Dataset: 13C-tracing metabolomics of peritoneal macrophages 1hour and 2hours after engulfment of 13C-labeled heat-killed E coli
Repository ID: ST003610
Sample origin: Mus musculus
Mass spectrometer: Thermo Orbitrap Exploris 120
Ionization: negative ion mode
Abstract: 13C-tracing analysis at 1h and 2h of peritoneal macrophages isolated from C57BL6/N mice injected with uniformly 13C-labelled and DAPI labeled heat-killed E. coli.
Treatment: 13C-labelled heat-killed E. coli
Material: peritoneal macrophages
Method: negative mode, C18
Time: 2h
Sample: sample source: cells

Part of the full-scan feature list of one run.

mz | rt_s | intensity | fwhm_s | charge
526.378 | 214 | 1.6e5 | 12 | -
837.486 | 214 | 1.1e5 | 2 | -
100.934 | 214 | 9.6e4 | 17 | -
160.911 | 214 | 8.5e4 | 2 | -
587.323 | 214 | 8.0e4 | 4 | -
277.057 | 214 | 7.8e4 | 5 | -
736.530 | 214 | 1.5e5 | 13 | -
699.478 | 214 | 1.1e5 | 2 | -
731.436 | 215 | 3.8e5 | 31 | -
523.350 | 215 | 2.9e5 | 3 | -
737.516 | 215 | 2.7e5 | 26 | -
344.170 | 215 | 2.6e5 | 9 | -
68.174 | 215 | 2.0e5 | 2 | -
590.472 | 215 | 1.5e5 | 4 | -
734.435 | 215 | 1.2e5 | 2 | -
423.145 | 215 | 1.1e5 | 11 | -
121.016 | 215 | 1.1e5 | 9 | -
160.943 | 215 | 1.0e5 | 8 | -
383.190 | 215 | 9.2e4 | 2 | -
525.357 | 215 | 7.1e4 | 2 | -
698.471 | 215 | 6.9e4 | 5 | -
567.536 | 215 | 4.2e5 | 2 | 1
341.223 | 215 | 2.4e5 | 4 | -
248.582 | 215 | 1.8e5 | 6 | -
585.528 | 215 | 1.2e5 | 2 | -
343.220 | 215 | 1.0e5 | 4 | -
513.303 | 215 | 9.9e4 | 1 | -
665.317 | 215 | 9.2e4 | 4 | -
518.281 | 215 | 9.2e4 | 10 | -
329.270 | 215 | 1.9e5 | 2 | -
125.900 | 215 | 1.2e5 | 3 | -
144.041 | 215 | 9.0e4 | 2 | -
445.372 | 215 | 5.4e5 | 3 | 1
509.386 | 215 | 3.2e5 | 4 | -
691.537 | 215 | 1.5e5 | 2 | -
583.398 | 215 | 9.2e4 | 5 | -
83.025 | 216 | 3.6e5 | 1 | -
589.469 | 216 | 3.4e5 | 3 | -
712.486 | 216 | 1.3e5 | 2 | -
420.154 | 216 | 2.3e5 | 10 | -
762.508 | 216 | 1.5e5 | 13 | -
822.438 | 216 | 1.2e5 | 11 | -
740.636 | 216 | 1.2e5 | 19 | -
171.103 | 216 | 8.3e4 | 2 | -
185.075 | 216 | 7.0e4 | 2 | -
876.507 | 216 | 1.7e5 | 18 | -
511.334 | 216 | 1.2e5 | 5 | -
780.471 | 216 | 1.0e5 | 2 | -
411.288 | 216 | 1.1e5 | 13 | -
240.081 | 216 | 1.0e5 | 4 | -
825.581 | 216 | 9.7e4 | 2 | -
902.522 | 216 | 8.9e4 | 3 | -
570.466 | 217 | 1.5e5 | 6 | -
799.554 | 217 | 1.3e5 | 6 | -
125.900 | 217 | 7.6e4 | 2 | -
725.497 | 217 | 7.5e4 | 3 | -
279.047 | 217 | 4.5e5 | 58 | -
309.280 | 217 | 4.2e5 | 2 | -
157.863 | 217 | 2.3e5 | 5 | -
341.044 | 217 | 1.8e5 | 6 | -
291.067 | 217 | 1.1e5 | 10 | -
682.546 | 217 | 1.0e5 | 5 | -
311.982 | 217 | 6.8e4 | 2 | -
369.268 | 217 | 4.3e5 | 7 | -
437.305 | 217 | 2.6e5 | 29 | 1
389.292 | 217 | 2.4e5 | 4 | -
851.494 | 217 | 1.0e5 | 4 | -
337.018 | 217 | 1.0e5 | 3 | -
306.196 | 217 | 8.7e4 | 7 | -
217.854 | 218 | 3.3e5 | 11 | -
758.527 | 218 | 2.0e5 | 23 | -
525.201 | 218 | 1.7e5 | 32 | -
365.239 | 218 | 1.1e5 | 3 | -
389.330 | 218 | 1.0e5 | 2 | -
822.558 | 218 | 9.0e4 | 3 | -
529.298 | 218 | 8.4e4 | 3 | -
80.917 | 218 | 5.3e5 | 13 | -
509.337 | 218 | 3.4e5 | 7 | -
682.591 | 218 | 2.1e5 | 12 | -
275.071 | 218 | 2.0e5 | 34 | -
91.317 | 218 | 1.9e5 | 1 | -
365.284 | 218 | 1.8e5 | 4 | -
793.535 | 218 | 1.6e5 | 5 | -
753.589 | 218 | 1.3e5 | 4 | -
445.256 | 218 | 1.2e5 | 14 | -
754.552 | 218 | 1.2e5 | 4 | -
651.517 | 218 | 9.9e4 | 2 | -
487.392 | 218 | 9.8e4 | 3 | -
447.245 | 218 | 7.8e4 | 4 | -
804.549 | 218 | 7.7e4 | 3 | -
816.495 | 218 | 7.4e4 | 4 | -
602.357 | 218 | 1.2e5 | 13 | -
402.142 | 218 | 1.2e5 | 11 | -
841.535 | 218 | 1.1e5 | 16 | -
874.490 | 218 | 9.0e4 | 2 | -
341.161 | 218 | 7.0e4 | 2 | -
669.299 | 218 | 2.4e5 | 11 | -
278.050 | 218 | 2.4e5 | 4 | -
365.289 | 218 | 1.0e5 | 4 | -
293.176 | 218 | 9.6e4 | 2 | -
774.636 | 219 | 1.2e5 | 16 | -
99.926 | 219 | 3.6e5 | 28 | -
705.581 | 219 | 1.5e5 | 7 | -
214.859 | 219 | 1.5e5 | 34 | -
473.376 | 219 | 3.5e5 | 2 | -
437.400 | 219 | 2.5e5 | 3 | 1
573.322 | 219 | 1.2e5 | 5 | -
475.374 | 219 | 1.2e5 | 2 | -
582.404 | 219 | 9.4e4 | 4 | -
218.852 | 219 | 9.2e4 | 3 | -
677.530 | 219 | 8.0e4 | 2 | -
419.169 | 219 | 7.6e4 | 2 | -
819.616 | 219 | 7.6e4 | 2 | -
524.381 | 219 | 3.8e5 | 35 | -
740.636 | 219 | 1.5e5 | 4 | -
315.254 | 219 | 1.3e5 | 16 | -
683.595 | 219 | 1.2e5 | 5 | -
411.234 | 219 | 1.1e5 | 4 | -
407.061 | 219 | 7.5e4 | 3 | -
650.521 | 219 | 7.5e4 | 3 | -
114.949 | 220 | 2.3e5 | 12 | -
335.021 | 220 | 1.7e5 | 20 | -
759.508 | 220 | 1.7e5 | 8 | -
159.942 | 220 | 1.7e5 | 12 | -
117.933 | 220 | 1.1e5 | 5 | -
670.300 | 220 | 1.4e5 | 10 | -
618.485 | 220 | 1.3e5 | 8 | -
727.548 | 220 | 1.1e5 | 5 | -
248.973 | 220 | 1.0e5 | 2 | -
149.905 | 220 | 7.5e4 | 4 | -
82.972 | 220 | 7.3e4 | 4 | -
369.268 | 220 | 3.1e5 | 2 | -
773.532 | 220 | 1.5e5 | 12 | -
147.019 | 220 | 1.5e5 | 2 | -
423.145 | 220 | 9.6e4 | 4 | -
572.482 | 220 | 8.1e4 | 4 | -
734.534 | 221 | 2.1e5 | 11 | -
898.490 | 221 | 1.7e5 | 6 | -
161.100 | 221 | 1.1e5 | 6 | -
677.449 | 221 | 1.0e5 | 3 | -
118.933 | 221 | 5.4e5 | 21 | -
453.271 | 221 | 2.1e5 | 5 | -
563.248 | 221 | 1.3e5 | 5 | -
418.344 | 221 | 1.0e5 | 5 | -
843.552 | 221 | 9.8e4 | 5 | -
551.363 | 221 | 9.4e4 | 2 | -
112.015 | 221 | 9.2e4 | 2 | -
761.561 | 221 | 8.0e4 | 2 | -
751.548 | 221 | 5.4e5 | 4 | -
790.538 | 221 | 3.0e5 | 8 | -
87.009 | 221 | 2.1e5 | 3 | -
497.377 | 221 | 1.0e5 | 2 | -
848.650 | 221 | 3.7e5 | 28 | -
772.529 | 221 | 2.8e5 | 9 | -
716.524 | 221 | 2.6e5 | 7 | -
617.483 | 221 | 2.5e5 | 8 | -
671.949 | 221 | 2.5e5 | 2 | -
699.478 | 221 | 2.2e5 | 2 | -
773.634 | 221 | 2.0e5 | 5 | -
829.571 | 221 | 1.9e5 | 3 | -
465.308 | 221 | 1.1e5 | 4 | -
329.288 | 222 | 4.8e5 | 3 | 1
794.571 | 222 | 4.5e5 | 12 | -
611.384 | 222 | 2.0e5 | 8 | 1
611.329 | 222 | 1.7e5 | 5 | -
698.471 | 222 | 1.6e5 | 4 | 2
842.547 | 222 | 1.5e5 | 12 | -
702.541 | 222 | 1.1e5 | 5 | -
597.368 | 222 | 1.0e5 | 1 | -
128.035 | 222 | 3.8e5 | 4 | -
684.455 | 222 | 3.0e5 | 2 | 2
712.487 | 222 | 1.7e5 | 2 | 2
123.984 | 222 | 1.1e5 | 2 | -
539.326 | 222 | 1.1e5 | 5 | -
804.613 | 222 | 1.0e5 | 3 | -
469.283 | 222 | 9.9e4 | 4 | -
804.550 | 222 | 9.8e4 | 4 | -
313.114 | 222 | 9.7e4 | 5 | -
178.039 | 222 | 9.0e4 | 2 | -
725.495 | 222 | 8.9e4 | 1 | -
737.537 | 222 | 6.0e5 | 33 | 1
130.957 | 222 | 5.5e5 | 8 | -
836.545 | 222 | 4.7e5 | 2 | 1
365.164 | 222 | 4.2e5 | 7 | -
774.545 | 222 | 3.6e5 | 10 | -
700.529 | 222 | 3.4e5 | 8 | -
778.576 | 222 | 3.3e5 | 12 | 1
128.010 | 222 | 3.1e5 | 8 | -
671.448 | 222 | 2.7e5 | 4 | -
240.081 | 222 | 2.4e5 | 1 | -
680.472 | 222 | 2.3e5 | 1 | 2
699.981 | 222 | 2.2e5 | 2 | 2
804.575 | 222 | 2.1e5 | 3 | 1
687.479 | 222 | 2.1e5 | 2 | 2
762.529 | 222 | 2.0e5 | 3 | -
375.070 | 222 | 1.9e5 | 3 | -
407.266 | 222 | 1.8e5 | 7 | -
159.066 | 222 | 1.5e5 | 4 | -
738.629 | 222 | 1.3e5 | 4 | -
516.323 | 222 | 1.1e5 | 3 | -
877.509 | 222 | 9.6e4 | 8 | -
866.464 | 222 | 9.2e4 | 4 | -
830.591 | 222 | 9.2e4 | 2 | -
88.004 | 222 | 6.1e5 | 2 | -
103.040 | 222 | 5.8e5 | 5 | -
232.925 | 222 | 4.5e5 | 2 | -
744.556 | 222 | 4.4e5 | 3 | 1
834.530 | 222 | 3.7e5 | 2 | 1
287.994 | 222 | 3.6e5 | 4 | -
795.574 | 222 | 2.9e5 | 4 | -
75.009 | 222 | 2.6e5 | 2 | -
826.597 | 222 | 2.4e5 | 3 | -
752.559 | 222 | 2.4e5 | 4 | 1
840.532 | 222 | 2.3e5 | 5 | -
885.550 | 222 | 2.3e5 | 2 | 1
823.583 | 222 | 2.2e5 | 5 | 1
673.463 | 222 | 2.1e5 | 2 | 2
94.981 | 222 | 2.1e5 | 3 | -
791.542 | 222 | 2.0e5 | 4 | -
72.993 | 222 | 2.0e5 | 2 | -
864.576 | 222 | 1.9e5 | 3 | 1
468.290 | 222 | 1.8e5 | 5 | -
850.491 | 222 | 1.7e5 | 5 | -
685.964 | 222 | 1.6e5 | 1 | -
758.498 | 222 | 1.5e5 | 1 | -
200.986 | 222 | 1.5e5 | 4 | -
808.511 | 222 | 1.5e5 | 2 | -
821.630 | 222 | 1.4e5 | 1 | -
697.463 | 222 | 1.3e5 | 2 | -
301.095 | 222 | 1.2e5 | 2 | -
505.375 | 222 | 1.1e5 | 1 | -
371.138 | 222 | 9.9e4 | 6 | -
231.087 | 222 | 9.7e4 | 2 | -
187.061 | 222 | 8.0e4 | 4 | -
792.576 | 223 | 6.1e5 | 3 | 1
760.513 | 223 | 5.8e5 | 2 | 1
101.024 | 223 | 4.1e5 | 4 | -
761.581 | 223 | 3.9e5 | 3 | 1
241.073 | 223 | 3.8e5 | 7 | -
425.186 | 223 | 3.7e5 | 7 | -
389.326 | 223 | 3.7e5 | 6 | -
844.607 | 223 | 3.6e5 | 2 | 1
172.958 | 223 | 3.4e5 | 2 | -
868.607 | 223 | 2.7e5 | 2 | 1
401.130 | 223 | 2.6e5 | 2 | -
846.622 | 223 | 2.5e5 | 3 | 1
866.591 | 223 | 2.3e5 | 2 | 1
849.644 | 223 | 2.3e5 | 4 | 1
734.498 | 223 | 2.0e5 | 2 | -
816.575 | 223 | 1.9e5 | 3 | 1
747.566 | 223 | 1.9e5 | 3 | -
778.557 | 223 | 1.9e5 | 4 | -
958.517 | 223 | 1.8e5 | 2 | 1
782.498 | 223 | 1.8e5 | 2 | 1
470.152 | 223 | 1.8e5 | 2 | -
838.955 | 223 | 1.7e5 | 2 | -
299.045 | 223 | 1.6e5 | 4 | -
208.935 | 223 | 1.5e5 | 4 | -
161.046 | 223 | 1.5e5 | 5 | -
268.059 | 223 | 1.4e5 | 6 | -
826.560 | 223 | 1.3e5 | 3 | 1
461.349 | 223 | 1.2e5 | 5 | -
783.901 | 223 | 1.2e5 | 2 | -
173.046 | 223 | 1.2e5 | 2 | -
459.045 | 223 | 1.1e5 | 2 | -
780.472 | 223 | 1.1e5 | 2 | -
737.626 | 223 | 1.1e5 | 5 | -
819.496 | 223 | 1.1e5 | 5 | -
387.115 | 223 | 1.0e5 | 2 | -
826.491 | 223 | 1.0e5 | 2 | -
207.106 | 223 | 9.4e4 | 8 | -
832.607 | 223 | 9.1e4 | 2 | -
845.632 | 223 | 9.1e4 | 5 | -
839.457 | 223 | 8.4e4 | 2 | -
241.217 | 223 | 7.8e4 | 16 | -
145.033 | 223 | 7.8e4 | 2 | -
871.691 | 223 | 4.6e5 | 3 | 1
535.403 | 223 | 3.8e5 | 7 | 1
389.293 | 223 | 3.4e5 | 7 | -
687.579 | 223 | 3.1e5 | 4 | 1
535.413 | 223 | 2.9e5 | 8 | -
174.887 | 223 | 2.7e5 | 7 | -
547.422 | 223 | 2.7e5 | 6 | 1
240.077 | 223 | 2.5e5 | 16 | -
830.959 | 223 | 2.4e5 | 1 | 2
429.214 | 223 | 2.3e5 | 4 | -
331.284 | 223 | 2.3e5 | 6 | -
389.296 | 223 | 2.2e5 | 3 | -
361.278 | 223 | 2.2e5 | 10 | -
341.109 | 223 | 2.1e5 | 2 | -
96.922 | 223 | 1.9e5 | 3 | -
263.950 | 223 | 1.8e5 | 4 | -
857.675 | 223 | 1.7e5 | 2 | 1
852.612 | 223 | 1.5e5 | 2 | 1
812.969 | 223 | 1.5e5 | 2 | 2
97.328 | 223 | 1.4e5 | 7 | -
227.202 | 223 | 1.2e5 | 16 | -
389.331 | 223 | 1.2e5 | 4 | -
435.044 | 223 | 1.1e5 | 1 | -
215.093 | 223 | 1.1e5 | 4 | -
392.317 | 223 | 1.1e5 | 8 | -
845.676 | 223 | 9.4e4 | 2 | -
281.129 | 223 | 9.3e4 | 2 | -
201.077 | 223 | 9.0e4 | 2 | -
821.470 | 223 | 8.8e4 | 2 | -
187.098 | 223 | 3.6e5 | 4 | -
449.294 | 223 | 3.0e5 | 5 | -
285.083 | 223 | 2.5e5 | 21 | -
579.358 | 223 | 2.5e5 | 7 | -
173.082 | 223 | 2.2e5 | 3 | -
239.094 | 223 | 2.0e5 | 2 | -
765.913 | 223 | 1.6e5 | 3 | 2
121.030 | 223 | 1.6e5 | 7 | -
403.325 | 223 | 1.5e5 | 4 | -
119.947 | 223 | 1.2e5 | 3 | -
353.200 | 223 | 8.5e4 | 1 | -
245.103 | 223 | 8.2e4 | 2 | -
160.936 | 224 | 3.1e5 | 2 | -
558.333 | 224 | 2.6e5 | 2 | -
145.051 | 224 | 1.7e5 | 4 | -
411.170 | 224 | 1.6e5 | 4 | -
306.197 | 224 | 1.4e5 | 5 | -
959.020 | 224 | 1.2e5 | 3 | 1
144.923 | 224 | 1.1e5 | 2 | -
566.383 | 224 | 9.5e4 | 2 | -
540.367 | 224 | 8.6e4 | 2 | -
842.981 | 224 | 7.9e4 | 2 | 2
253.217 | 224 | 7.6e4 | 2 | -
582.378 | 224 | 6.1e5 | 4 | 1
100.934 | 224 | 2.2e5 | 2 | -
150.887 | 224 | 1.1e5 | 2 | -
757.916 | 224 | 9.7e4 | 2 | -
208.845 | 224 | 9.3e4 | 2 | -
284.775 | 224 | 7.4e4 | 4 | -
80.917 | 224 | 4.6e5 | 7 | -
270.798 | 224 | 2.1e5 | 4 | -
266.804 | 224 | 2.1e5 | 2 | -
166.994 | 224 | 1.9e5 | 36 | -
115.921 | 224 | 1.7e5 | 2 | -
328.757 | 224 | 1.1e5 | 2 | -
210.842 | 224 | 1.0e5 | 3 | -
122.072 | 224 | 3.6e5 | 2 | -
268.801 | 224 | 2.9e5 | 3 | -
156.991 | 224 | 2.6e5 | 2 | -
568.362 | 224 | 1.8e5 | 4 | -
326.760 | 224 | 1.1e5 | 2 | -
255.822 | 224 | 1.0e5 | 1 | -
257.819 | 224 | 1.0e5 | 2 | -
164.840 | 224 | 8.1e4 | 2 | -
162.842 | 224 | 7.7e4 | 2 | -
343.995 | 224 | 6.8e4 | 2 | -
238.912 | 225 | 4.0e5 | 1 | -
223.020 | 225 | 2.0e5 | 2 | -
228.125 | 225 | 1.3e5 | 2 | -
161.914 | 225 | 1.3e5 | 4 | -
195.811 | 225 | 1.2e5 | 2 | -
162.931 | 225 | 1.2e5 | 2 | -
237.916 | 225 | 8.7e4 | 1 | -
442.677 | 225 | 7.0e4 | 1 | -
236.916 | 225 | 4.8e5 | 1 | -
214.922 | 225 | 2.5e5 | 3 | -
132.953 | 225 | 2.5e5 | 1 | -
290.903 | 225 | 2.3e5 | 1 | -
199.897 | 225 | 1.3e5 | 4 | -
520.950 | 225 | 1.2e5 | 2 | -
354.861 | 225 | 1.1e5 | 1 | -
216.919 | 225 | 1.0e5 | 3 | -
514.962 | 225 | 9.6e4 | 2 | -
482.255 | 225 | 2.8e5 | 4 | 2
202.890 | 225 | 1.5e5 | 3 | -
171.103 | 225 | 1.3e5 | 7 | -
511.182 | 225 | 8.1e4 | 2 | -
243.160 | 225 | 7.6e4 | 2 | -
238.892 | 225 | 5.0e5 | 2 | -
119.924 | 225 | 4.2e5 | 1 | -
404.208 | 225 | 1.5e5 | 1 | -
242.176 | 225 | 1.2e5 | 2 | -
414.237 | 225 | 1.0e5 | 1 | -
272.794 | 225 | 9.9e4 | 6 | -
120.923 | 225 | 8.9e4 | 1 | -
123.969 | 225 | 8.2e4 | 2 | -
85.008 | 225 | 7.3e4 | 1 | -
245.152 | 225 | 7.3e4 | 1 | -
292.818 | 225 | 7.3e4 | 3 | -
538.751 | 226 | 3.9e5 | 1 | 1
100.968 | 226 | 3.6e5 | 2 | -
280.866 | 226 | 3.0e5 | 2 | 1
123.902 | 226 | 2.8e5 | 5 | -
382.843 | 226 | 2.7e5 | 2 | 1
466.807 | 226 | 1.6e5 | 1 | -
234.859 | 226 | 1.5e5 | 2 | -
125.900 | 226 | 1.4e5 | 5 | -
260.874 | 226 | 1.4e5 | 2 | -
522.782 | 226 | 1.3e5 | 1 | -
504.771 | 226 | 1.1e5 | 1 | -
243.069 | 226 | 1.1e5 | 2 | -
236.856 | 226 | 1.0e5 | 2 | -
404.845 | 226 | 9.2e4 | 1 | -
542.745 | 226 | 8.4e4 | 1 | -
185.118 | 226 | 7.6e4 | 9 | -
